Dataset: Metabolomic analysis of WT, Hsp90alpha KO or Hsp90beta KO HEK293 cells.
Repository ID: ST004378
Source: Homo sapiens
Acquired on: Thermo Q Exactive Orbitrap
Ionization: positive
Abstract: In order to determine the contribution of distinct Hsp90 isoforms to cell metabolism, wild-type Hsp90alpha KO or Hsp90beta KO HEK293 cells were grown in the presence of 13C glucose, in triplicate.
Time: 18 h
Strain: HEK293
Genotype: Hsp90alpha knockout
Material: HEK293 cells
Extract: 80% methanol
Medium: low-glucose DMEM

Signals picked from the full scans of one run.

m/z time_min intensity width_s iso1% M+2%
147.066 10.25 7.8e5 12 - -
179.040 10.25 6.1e5 17 - -
360.149 10.25 5.8e5 18 12 -
167.679 10.25 5.3e5 11 - -
115.817 10.25 4.6e5 12 - -
285.047 10.25 4.2e5 17 - -
713.066 10.27 6.0e6 18 9 80
711.069 10.27 5.0e6 17 12 -
717.060 10.27 2.7e6 15 - -
383.122 10.27 1.8e6 18 - -
130.045 10.27 1.7e6 14 - -
147.084 10.27 1.6e6 14 - -
340.047 10.27 1.2e6 18 - -
719.057 10.27 1.1e6 16 - -
130.056 10.27 7.9e5 14 - -
147.064 10.27 5.0e5 12 - -
552.059 10.27 4.9e5 14 - -
103.131 10.27 4.5e5 159 - -
192.934 10.27 4.4e5 13 - -
709.072 10.29 2.4e6 18 11 -
83.060 10.29 2.3e6 15 - -
446.053 10.29 6.3e5 16 - -
707.075 10.29 6.0e5 17 - -
444.056 10.29 5.6e5 17 - -
380.112 10.29 5.6e5 19 - -
499.056 10.29 4.1e5 14 - -
147.071 10.31 3.1e6 12 - -
104.070 10.31 2.9e6 25 4 -
177.043 10.31 6.4e5 17 - -
448.050 10.31 4.5e5 17 - -
118.086 10.33 2.9e6 16 6 -
336.053 10.33 7.4e5 17 - -
342.044 10.33 5.2e5 17 - -
81.045 10.35 1.0e6 21 - -
133.061 10.35 9.8e5 4 - -
523.047 10.37 4.3e5 27 - -
178.071 10.39 5.4e5 13 - -
333.086 10.39 4.1e5 18 21 -
76.039 10.41 7.3e6 4 - -
120.065 10.41 7.0e6 11 - -
